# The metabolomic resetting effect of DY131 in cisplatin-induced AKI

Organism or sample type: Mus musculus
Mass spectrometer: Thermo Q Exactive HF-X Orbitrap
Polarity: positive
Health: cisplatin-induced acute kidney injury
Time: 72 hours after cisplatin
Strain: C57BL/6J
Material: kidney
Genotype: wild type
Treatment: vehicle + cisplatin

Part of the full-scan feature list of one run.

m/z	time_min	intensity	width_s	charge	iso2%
200.1	0.08	1.1e4	10	-	-
137.0	0.10	3.0e5	9	-	-
346.1	0.10	1.9e4	26	-	-
72.1	0.10	6.2e3	6	-	-
326.2	0.11	1.3e4	19	-	-
256.3	0.13	7.3e4	6	1	-
254.1	0.13	6.1e3	9	-	-
205.1	0.16	9.5e3	17	-	-
354.3	0.16	7.7e3	16	-	-
187.1	0.18	5.3e4	8	-	-
106.1	0.18	2.8e4	15	-	-
179.1	0.19	3.4e4	10	-	-
221.1	0.19	6.0e3	10	-	-
104.1	0.21	1.5e5	4	-	-
194.2	0.22	1.2e5	17	-	-
612.2	0.22	9.3e3	9	-	-
246.1	0.22	9.2e3	15	-	-
229.2	0.22	9.1e3	13	-	-
279.1	0.22	6.4e3	10	-	-
251.0	0.24	7.0e3	9	-	-
137.0	0.26	2.7e5	17	-	-
85.1	0.26	7.8e4	12	-	-
142.1	0.26	7.5e4	6	-	-
685.2	0.26	1.2e4	9	-	-
196.2	0.26	7.4e3	15	-	-
236.1	0.27	3.5e4	10	-	-
368.2	0.27	6.9e3	10	-	-
256.3	0.29	5.5e4	7	-	-
198.2	0.34	1.1e4	8	-	-
201.1	0.34	6.8e3	12	-	-
294.2	0.35	1.1e4	19	-	-
292.2	0.35	1.0e4	10	-	-
325.2	0.35	7.8e3	7	-	-
163.1	0.37	6.9e4	5	-	-
265.1	0.37	4.5e4	5	-	-
352.3	0.37	9.4e3	11	-	-
298.2	0.37	6.0e3	8	-	-
429.4	0.38	3.3e5	4	1	-
222.1	0.38	2.6e4	15	-	-
127.0	0.40	1.4e5	4	-	-
491.3	0.40	1.1e5	4	-	-
155.1	0.40	9.7e4	4	-	-
445.4	0.40	6.1e4	4	-	-
148.0	0.40	4.9e4	4	-	-
234.0	0.41	7.2e4	3	-	-
162.1	0.43	1.2e5	5	-	-
414.1	0.43	1.0e5	4	-	-
206.1	0.43	4.4e4	7	-	-
226.0	0.46	1.4e5	5	-	-
154.1	0.46	9.1e4	5	-	-
110.1	0.46	8.7e4	5	-	-
252.1	0.46	4.5e4	3	-	-
248.1	0.48	3.4e5	4	-	-
151.1	0.48	2.8e5	4	-	-
249.1	0.48	2.2e5	3	-	-
247.1	0.48	2.1e5	4	-	-
133.1	0.48	1.9e5	4	-	-
231.0	0.48	1.9e5	4	-	-
214.0	0.48	9.8e4	3	-	-
236.1	0.48	6.1e4	8	-	-
812.7	0.51	3.6e5	4	1	16
896.8	0.51	2.0e5	3	1	-
920.8	0.51	1.7e5	3	-	-
870.8	0.51	1.6e5	4	-	-
872.8	0.51	1.6e5	4	1	-
898.8	0.51	1.5e5	4	1	-
922.8	0.51	1.3e5	3	1	-
894.8	0.51	1.0e5	4	-	-
758.2	0.51	8.5e4	5	-	-
818.7	0.51	7.4e4	3	-	-
610.2	0.52	3.3e5	3	1	-
197.1	0.52	3.2e5	5	-	-
665.5	0.52	3.2e5	4	1	-
654.5	0.52	3.1e5	4	-	-
636.6	0.52	2.6e5	4	-	-
795.6	0.52	2.5e5	4	1	-
420.3	0.52	1.9e5	3	-	-
667.5	0.52	1.8e5	4	-	-
538.2	0.52	1.5e5	5	-	-
662.6	0.52	1.5e5	4	-	-
322.1	0.52	1.3e5	3	-	-
846.7	0.52	8.9e4	4	-	-
874.8	0.52	7.9e4	5	1	-
117.1	0.52	4.4e4	5	-	-
190.0	0.52	4.1e4	8	-	-
371.1	0.54	3.9e5	3	-	-
428.4	0.54	3.3e5	3	-	-
576.5	0.54	2.0e5	3	-	-
445.4	0.54	1.3e5	4	-	-
293.2	0.54	1.3e5	6	-	-
433.3	0.54	1.1e5	5	-	-
149.0	0.54	5.1e4	3	-	-
240.1	0.54	4.0e4	5	-	-
201.2	0.54	3.1e4	5	-	-
670.6	0.55	2.1e5	3	-	-
701.6	0.55	1.9e5	4	-	-
444.4	0.55	1.6e5	5	-	-
617.5	0.55	1.5e5	5	-	-
781.5	0.55	1.4e5	7	-	-
383.3	0.55	1.3e5	6	-	-
161.1	0.55	1.2e5	5	-	-
285.3	0.55	1.0e5	5	-	-
562.5	0.55	8.1e4	4	-	-
606.5	0.55	7.6e4	5	-	-
243.2	0.55	6.5e4	5	-	-
165.1	0.55	5.7e4	4	-	-
107.1	0.55	4.7e4	9	-	-
696.6	0.55	4.3e4	5	-	-
592.5	0.57	2.9e5	4	-	-
574.5	0.57	2.8e5	5	-	-
418.2	0.57	2.6e5	3	-	-
226.2	0.57	2.4e5	4	-	-
244.2	0.57	1.7e5	3	-	-
618.6	0.57	1.7e5	4	-	-
329.2	0.57	1.5e5	5	-	-
610.6	0.57	1.2e5	4	-	-
590.5	0.57	1.1e5	4	-	-
149.1	0.57	1.1e5	5	-	-
608.5	0.57	8.7e4	5	-	-
399.3	0.57	4.7e4	4	-	-
189.1	0.57	4.7e4	5	-	-
564.5	0.58	3.5e5	3	-	-
503.3	0.58	2.7e5	4	-	-
373.1	0.58	2.6e5	5	-	-
133.1	0.58	2.5e5	5	-	-
436.3	0.58	2.3e5	5	-	-
403.2	0.58	1.9e5	5	-	-
142.1	0.58	8.9e4	5	-	-
183.1	0.58	8.6e4	5	-	-
159.1	0.58	7.3e4	5	-	-
165.9	0.60	3.4e5	4	-	-
163.9	0.60	3.3e5	4	-	-
421.4	0.60	2.0e5	5	-	-
212.2	0.60	1.3e5	5	-	-
84.1	0.60	3.6e4	6	-	-
105.1	0.61	1.4e5	7	-	-
115.1	0.61	1.1e5	5	-	-
119.1	0.61	1.1e5	7	-	-
203.1	0.63	3.2e5	6	-	-
627.6	0.63	3.2e5	10	-	-
862.6	0.63	2.7e5	3	-	-
325.3	0.63	2.5e5	3	-	-
372.3	0.63	2.5e5	6	-	-
196.1	0.63	2.5e5	7	-	-
108.1	0.63	1.6e5	5	-	-
625.5	0.64	1.5e5	8	-	-
117.1	0.66	9.4e4	6	-	-
140.1	0.73	3.0e5	9	-	-
274.3	0.73	1.0e5	5	-	-
884.5	0.74	1.7e5	4	1	-
361.3	0.76	2.8e5	5	-	-
208.2	0.76	7.6e4	7	-	-
196.1	0.79	2.3e5	5	-	-
189.1	0.79	2.1e5	4	-	-
191.1	0.81	2.4e5	5	-	-
127.1	0.81	2.1e5	5	-	-
97.1	0.81	1.7e5	17	-	-
698.6	0.81	1.6e5	5	-	-
700.6	0.81	1.1e5	14	-	-
207.2	0.81	9.0e4	9	-	-
518.5	0.81	8.2e4	7	-	-
146.1	0.81	7.1e4	9	-	-
166.1	0.81	5.0e4	5	-	-
148.0	0.82	1.9e5	14	-	-
143.1	0.82	7.0e4	11	-	-
350.0	0.82	5.4e4	9	-	-
212.2	0.84	3.5e5	5	-	-
194.2	0.84	1.0e5	15	-	-
325.2	0.85	3.2e5	3	-	-
116.1	0.85	3.1e5	5	-	-
95.1	0.85	1.9e5	15	-	-
129.1	0.85	9.0e4	15	-	-
158.1	0.87	1.9e5	10	-	-
149.1	0.87	7.8e4	6	-	-
233.1	0.88	1.5e5	6	-	-
98.1	0.88	7.9e4	14	-	-
354.0	0.91	1.1e5	10	-	-
81.0	0.94	3.4e5	15	-	-
142.1	0.94	8.2e4	12	-	-
626.5	0.94	5.3e4	14	-	-
208.2	0.96	3.5e5	10	-	-
83.1	0.96	2.5e5	17	-	-
215.1	0.97	3.2e5	5	-	-
89.1	0.97	2.1e5	5	-	-
219.2	0.97	7.4e4	5	-	-
300.3	0.99	1.9e5	11	-	-
282.3	1.02	3.1e5	6	-	-
878.6	1.02	2.9e5	11	-	-
599.5	1.02	2.8e5	8	-	-
603.5	1.02	2.7e5	6	-	-
140.1	1.03	3.2e5	11	-	-
169.1	1.03	2.4e5	25	-	-
84.0	1.03	1.5e5	6	-	-
730.5	1.05	3.2e5	17	-	-
575.5	1.05	2.3e5	5	-	-
280.3	1.06	2.2e5	4	-	-
344.3	1.06	1.8e5	7	-	-
772.5	1.08	3.6e5	39	-	-
777.6	1.08	2.1e5	15	-	-
858.6	1.09	1.2e5	10	-	-
